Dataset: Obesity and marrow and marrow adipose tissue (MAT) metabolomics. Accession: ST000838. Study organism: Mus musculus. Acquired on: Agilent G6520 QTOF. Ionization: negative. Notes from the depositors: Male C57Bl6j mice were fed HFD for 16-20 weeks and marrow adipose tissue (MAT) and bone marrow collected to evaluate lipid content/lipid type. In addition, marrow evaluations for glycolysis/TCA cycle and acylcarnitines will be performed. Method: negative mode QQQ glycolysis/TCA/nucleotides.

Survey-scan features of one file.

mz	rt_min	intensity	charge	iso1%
546.289	1.75	4.7e2	-	-
458.218	1.77	7.6e2	-	-
309.103	1.77	4.2e2	-	-
672.333	1.79	4.9e2	-	-
630.292	1.79	4.4e2	-	-
136.893	1.80	8.6e2	-	-
789.375	1.80	6.9e2	-	-
773.363	1.80	5.9e2	-	-
725.350	1.80	5.0e2	-	-
674.316	1.80	5.0e2	-	-
775.367	1.80	4.4e2	-	-
785.367	1.80	4.4e2	-	-
845.403	1.80	4.3e2	-	-
787.372	1.80	3.8e2	-	-
747.342	1.82	7.2e2	-	-
717.338	1.82	7.1e2	-	-
733.346	1.82	6.8e2	-	-
711.344	1.82	6.8e2	-	-
679.335	1.82	6.6e2	-	-
658.305	1.82	6.5e2	-	-
692.314	1.82	6.1e2	-	-
765.349	1.82	5.9e2	-	-
753.382	1.82	5.3e2	-	-
498.232	1.82	4.9e2	-	-
442.176	1.82	4.0e2	-	-
819.388	1.82	4.0e2	-	-
653.313	1.84	9.1e2	-	-
727.348	1.84	8.6e2	-	-
669.308	1.84	8.3e2	-	-
677.321	1.84	7.9e2	-	-
667.317	1.84	7.9e2	-	-
379.154	1.84	7.6e2	-	-
681.336	1.84	7.2e2	-	-
246.941	1.84	7.2e2	-	-
771.360	1.84	6.6e2	-	-
300.928	1.84	6.2e2	-	-
609.294	1.84	6.2e2	-	-
153.868	1.84	5.8e2	-	-
688.310	1.84	5.4e2	-	-
755.369	1.84	4.9e2	-	-
522.260	1.84	4.8e2	-	-
632.292	1.84	4.6e2	-	-
805.375	1.84	4.6e2	-	-
518.268	1.84	4.4e2	-	-
227.204	1.84	4.3e2	-	-
554.256	1.84	4.1e2	-	-
592.313	1.84	4.1e2	-	-
589.274	1.85	8.8e2	-	-
713.350	1.85	8.8e2	-	-
665.328	1.85	8.7e2	-	-
653.325	1.85	8.3e2	1	46
383.141	1.85	8.3e2	-	-
533.250	1.85	8.3e2	-	-
651.317	1.85	7.5e2	-	-
693.326	1.85	6.9e2	-	-
367.134	1.85	6.7e2	-	-
120.901	1.85	6.7e2	-	-
558.259	1.85	6.3e2	-	-
743.358	1.85	5.5e2	-	-
596.280	1.85	3.7e2	-	-
419.209	1.87	8.7e2	-	-
415.192	1.87	8.4e2	-	-
685.319	1.87	7.6e2	-	-
683.330	1.87	7.5e2	-	-
593.278	1.87	7.3e2	-	-
749.355	1.87	6.6e2	-	-
703.328	1.87	6.5e2	-	-
345.151	1.87	6.5e2	-	-
741.351	1.87	5.5e2	-	-
725.340	1.87	5.4e2	-	-
416.266	1.87	5.3e2	-	-
620.283	1.87	5.3e2	-	-
524.268	1.87	4.9e2	-	-
430.193	1.87	4.4e2	-	-
301.168	1.87	4.3e2	-	-
383.151	1.89	8.8e2	-	-
475.240	1.89	8.7e2	-	-
395.161	1.89	8.7e2	-	-
701.323	1.89	7.2e2	-	-
421.192	1.89	6.5e2	-	-
185.083	1.89	6.3e2	-	-
426.170	1.89	6.0e2	-	-
695.344	1.89	6.0e2	-	-
656.324	1.89	5.5e2	-	-
377.187	1.89	5.5e2	-	-
169.086	1.89	4.8e2	-	-
271.123	1.89	4.8e2	-	-
628.302	1.89	4.3e2	-	-
759.352	1.89	4.0e2	-	-
187.095	1.89	3.7e2	-	-
373.184	1.90	8.8e2	-	-
417.318	1.90	8.0e2	-	-
605.296	1.90	7.6e2	-	-
123.011	1.90	7.0e2	-	-
283.148	1.90	6.5e2	-	-
211.101	1.90	5.8e2	-	-
757.354	1.90	4.3e2	-	-
440.192	1.90	4.3e2	-	-
512.241	1.90	4.3e2	-	-
393.279	1.90	4.1e2	-	-
562.266	1.90	4.1e2	-	-
127.041	1.90	4.1e2	-	-
432.220	1.90	4.0e2	-	-
241.216	1.90	3.8e2	-	-
437.199	1.92	9.1e2	-	-
563.271	1.92	8.9e2	-	-
649.299	1.92	8.7e2	-	-
227.201	1.92	7.1e2	-	-
317.162	1.92	6.7e2	-	-
125.097	1.92	6.7e2	-	-
353.142	1.92	6.0e2	-	-
111.045	1.92	5.3e2	-	-
243.125	1.92	4.8e2	-	-
273.137	1.92	4.6e2	-	-
119.036	1.94	9.1e2	-	-
357.181	1.94	7.3e2	-	-
528.241	1.94	6.2e2	-	-
223.029	1.94	6.1e2	-	-
556.257	1.94	5.4e2	-	-
269.140	1.94	4.9e2	-	-
403.190	1.95	7.7e2	-	-
87.009	1.95	3.8e2	-	-
639.316	1.99	6.2e2	-	-
130.087	1.99	6.0e2	-	-
112.053	1.99	5.1e2	-	-
333.156	2.00	8.9e2	-	-
157.123	2.00	3.8e2	-	-
451.202	2.04	8.8e2	-	-
595.285	2.04	8.5e2	-	-
423.179	2.04	8.0e2	-	-
479.223	2.04	7.3e2	-	-
484.216	2.04	6.8e2	-	-
258.921	2.04	6.4e2	-	-
512.228	2.04	4.7e2	-	-
367.131	2.05	7.4e2	-	-
542.251	2.05	6.9e2	-	-
693.310	2.05	6.1e2	-	-
660.307	2.05	4.4e2	-	-
558.248	2.07	8.6e2	-	-
655.313	2.07	8.4e2	-	-
355.152	2.07	8.1e2	-	-
703.316	2.07	8.0e2	-	-
567.269	2.07	7.4e2	-	-
574.248	2.07	5.1e2	-	-
676.313	2.07	4.2e2	-	-
373.153	2.09	8.2e2	-	-
611.275	2.09	5.3e2	-	-
655.302	2.10	7.7e2	-	-
504.216	2.10	6.1e2	-	-
417.187	2.10	6.0e2	-	-
665.294	2.10	4.4e2	-	-
399.156	2.12	9.1e2	-	-
651.290	2.12	6.1e2	-	-
446.184	2.12	5.8e2	-	-
632.280	2.12	5.3e2	-	-
602.279	2.12	5.3e2	-	-
589.255	2.14	7.4e2	-	-
629.276	2.15	8.5e2	-	-
692.314	2.17	4.1e2	-	-
215.034	2.17	3.8e2	-	-
613.278	2.19	6.4e2	-	-
315.108	2.19	5.4e2	-	-
407.195	2.20	9.0e2	-	-
502.213	2.20	8.8e2	-	-
525.252	2.22	7.1e2	-	-
311.120	2.22	4.6e2	-	-
611.273	2.23	8.1e2	-	-
763.347	2.23	8.1e2	-	-
388.148	2.23	7.0e2	-	-
751.340	2.23	4.2e2	-	-
711.326	2.25	8.5e2	-	-
703.332	2.25	7.9e2	-	-
449.210	2.25	7.6e2	-	-
695.317	2.25	7.3e2	-	-
763.358	2.25	6.9e2	-	-
747.364	2.25	6.4e2	-	-
671.325	2.25	6.4e2	-	-
391.183	2.25	5.9e2	-	-
745.365	2.25	5.6e2	-	-
283.096	2.25	5.5e2	-	-
155.072	2.27	4.9e2	-	-
168.991	2.28	5.2e2	-	-
59.014	2.28	4.0e2	-	-
430.973	2.30	4.5e2	-	-
249.976	2.32	4.3e2	-	-
197.807	2.32	3.9e2	-	-
112.052	2.33	6.1e2	-	-
303.231	2.33	6.0e2	-	-
280.236	2.37	8.4e2	-	-
194.906	2.37	7.2e2	-	-
233.927	2.37	6.4e2	-	-
154.945	2.37	5.0e2	-	-
364.891	2.38	7.6e2	-	-
461.270	2.38	7.3e2	-	-
312.906	2.38	6.4e2	-	-
119.036	2.40	8.0e2	-	-
473.279	2.40	5.9e2	-	-
303.235	2.40	5.7e2	-	-
130.088	2.42	5.7e2	-	-
325.018	2.50	5.6e2	-	-
293.180	2.52	4.8e2	-	-
303.233	2.67	7.4e2	-	-
233.924	2.68	8.0e2	-	-
311.297	2.68	7.5e2	-	-
297.154	2.70	6.8e2	-	-
980.020	2.70	4.2e2	-	-
303.230	2.72	5.4e2	-	-
248.044	2.75	4.3e2	-	-
330.922	2.77	5.5e2	-	-
112.051	2.77	5.2e2	-	-
366.888	2.78	5.4e2	-	-
171.137	2.78	5.2e2	-	-
364.889	2.80	7.8e2	-	-
162.840	2.90	5.5e2	-	-
461.273	2.93	4.5e2	-	-
366.885	2.93	4.4e2	-	-
154.947	2.95	4.5e2	-	-
130.086	3.01	5.3e2	-	-
194.906	3.03	6.1e2	-	-
303.231	3.05	6.0e2	-	-
274.052	3.06	8.3e2	-	-
345.095	3.06	6.1e2	-	-
591.303	3.06	5.7e2	-	-
623.317	3.06	4.7e2	-	-
327.012	3.08	5.5e2	-	-
325.184	3.10	5.0e2	-	-
112.052	3.10	3.9e2	-	-
311.170	3.11	6.2e2	-	-
327.020	3.11	5.1e2	-	-
585.343	3.13	8.1e2	-	-
330.922	3.13	7.8e2	-	-
487.281	3.15	8.0e2	-	-
290.909	3.15	4.3e2	-	-
663.342	3.15	3.9e2	-	-
174.955	3.16	7.1e2	-	-
208.071	3.16	5.1e2	-	-
501.260	3.16	5.1e2	-	-
621.314	3.18	6.5e2	-	-
209.069	3.18	5.1e2	-	-
199.805	3.20	9.0e2	-	-
327.015	3.20	7.1e2	-	-
285.105	3.21	6.5e2	-	-
445.218	3.21	5.2e2	-	-
332.918	3.21	5.1e2	-	-
489.262	3.21	4.7e2	-	-
215.032	3.21	3.9e2	-	-
341.033	3.23	4.4e2	-	-
517.274	3.25	5.7e2	-	-
329.097	3.25	5.1e2	-	-
519.255	3.25	5.0e2	-	-
59.015	3.25	4.1e2	-	-
561.296	3.26	5.9e2	-	-
517.263	3.26	4.9e2	-	-
130.993	3.26	4.2e2	-	-
111.003	3.26	4.2e2	-	-
265.149	3.26	4.0e2	-	-
396.863	3.26	3.9e2	-	-
472.246	3.26	3.9e2	-	-
198.956	3.28	6.6e2	-	-
316.065	3.28	3.8e2	-	-
248.045	3.30	7.5e2	-	-
209.934	3.30	6.9e2	-	-
533.265	3.30	5.5e2	-	-
263.053	3.30	4.7e2	-	-
529.285	3.30	4.4e2	-	-
545.282	3.30	3.8e2	-	-
311.907	3.31	5.8e2	-	-
463.242	3.31	4.5e2	-	-
250.043	3.31	4.3e2	-	-
605.306	3.31	3.8e2	-	-
176.046	3.33	8.5e2	-	-
314.908	3.33	4.1e2	-	-
327.019	3.35	5.4e2	-	-
119.034	3.36	6.6e2	-	-
515.280	3.36	5.0e2	-	-
478.239	3.36	5.0e2	-	-
213.184	3.36	4.9e2	-	-
507.245	3.38	5.1e2	-	-
405.200	3.38	4.3e2	-	-
551.274	3.40	7.6e2	-	-
285.101	3.40	5.0e2	-	-
270.899	3.40	4.7e2	-	-
470.259	3.40	4.6e2	-	-
310.900	3.41	8.7e2	-	-
311.168	3.41	6.2e2	-	-
535.269	3.41	5.7e2	-	-
623.321	3.41	5.6e2	-	-
463.250	3.41	4.8e2	-	-
346.876	3.41	4.3e2	-	-
193.085	3.43	8.8e2	-	-
419.202	3.43	7.8e2	-	-
489.271	3.43	6.3e2	-	-
433.207	3.43	5.6e2	-	-
461.253	3.45	8.6e2	-	-
356.998	3.45	6.0e2	-	-
389.183	3.45	5.9e2	-	-
347.137	3.46	8.2e2	-	-
241.218	3.46	7.0e2	-	-
380.972	3.46	5.3e2	-	-
211.063	3.46	4.5e2	-	-
263.055	3.48	4.0e2	-	-
421.219	3.49	6.7e2	-	-
531.274	3.49	5.2e2	-	-
491.249	3.49	4.9e2	-	-
282.254	3.49	4.5e2	-	-
194.907	3.51	8.3e2	-	-
257.930	3.51	6.8e2	-	-
447.224	3.53	7.4e2	-	-
373.188	3.53	7.4e2	-	-
445.225	3.53	4.8e2	-	-
488.271	3.53	4.4e2	-	-
529.271	3.53	4.1e2	-	-
274.053	3.54	6.6e2	-	-
311.174	3.54	5.2e2	-	-
503.267	3.54	4.8e2	-	-
248.044	3.58	7.9e2	-	-
493.235	3.58	6.2e2	-	-
486.252	3.58	4.3e2	-	-
595.297	3.58	3.8e2	-	-
253.218	3.59	8.6e2	-	-
405.184	3.59	4.6e2	-	-
276.935	3.59	3.8e2	-	-
533.267	3.59	3.7e2	-	-
517.267	3.61	4.3e2	-	-
332.915	3.61	4.3e2	-	-
198.956	3.63	5.7e2	-	-
325.184	3.63	5.3e2	-	-
270.896	3.64	6.7e2	-	-
501.253	3.64	5.5e2	-	-
230.988	3.64	4.4e2	-	-
130.992	3.64	4.2e2	-	-
209.068	3.64	4.1e2	-	-
293.178	3.66	7.4e2	-	-
345.090	3.66	6.7e2	-	-
153.869	3.66	6.2e2	-	-
417.208	3.66	6.1e2	-	-
501.262	3.66	5.1e2	-	-
59.014	3.68	6.7e2	-	-
529.274	3.68	5.6e2	-	-
345.158	3.69	8.7e2	-	-
380.978	3.69	7.1e2	-	-
461.258	3.69	5.9e2	-	-
489.259	3.69	5.6e2	-	-
293.893	3.69	3.7e2	-	-
421.220	3.71	6.5e2	-	-
177.040	3.73	4.5e2	-	-
290.910	3.73	3.8e2	-	-
329.092	3.74	6.4e2	-	-
248.047	3.74	5.7e2	-	-
339.036	3.78	8.0e2	-	-
274.055	3.79	7.6e2	-	-
503.266	3.79	5.8e2	-	-
370.871	3.79	5.0e2	-	-
285.101	3.79	4.9e2	-	-
111.003	3.81	4.8e2	-	-
486.248	3.86	3.7e2	-	-
345.093	3.88	8.1e2	-	-
585.345	3.88	7.9e2	-	-
130.089	3.88	5.4e2	-	-
208.073	3.88	4.7e2	-	-
447.224	3.88	3.8e2	-	-
314.906	3.89	5.9e2	-	-
316.063	3.89	4.8e2	-	-
470.257	3.89	4.0e2	-	-
311.168	3.91	6.3e2	-	-
282.252	3.91	6.2e2	-	-
285.106	3.91	5.6e2	-	-
276.933	3.91	3.9e2	-	-
330.926	3.93	7.3e2	-	-
330.978	3.93	4.5e2	-	-
227.201	3.94	8.9e2	-	-
389.178	3.94	6.9e2	-	-
289.908	3.96	6.2e2	-	-
263.054	3.96	5.1e2	-	-
215.031	3.96	4.9e2	-	-
489.272	3.99	6.4e2	-	-
415.188	3.99	5.0e2	-	-
173.960	3.99	4.1e2	-	-
487.283	4.01	7.8e2	-	-
130.992	4.01	5.0e2	-	-
274.051	4.03	5.7e2	-	-
209.064	4.03	4.3e2	-	-
290.905	4.03	4.1e2	-	-
241.218	4.04	7.9e2	-	-
157.123	4.04	7.7e2	-	-
327.016	4.04	6.9e2	-	-
119.029	4.04	6.1e2	-	-
269.248	4.04	4.1e2	-	-
176.047	4.06	7.7e2	-	-
359.174	4.06	6.9e2	-	-
380.976	4.06	4.8e2	-	-
489.267	4.06	4.7e2	-	-
217.110	4.06	4.2e2	-	-
248.044	4.08	8.1e2	-	-
59.014	4.11	5.7e2	-	-
346.877	4.11	4.1e2	-	-
164.836	4.12	7.3e2	-	-
366.885	4.12	6.9e2	-	-
155.866	4.12	5.0e2	-	-
345.094	4.14	6.5e2	-	-
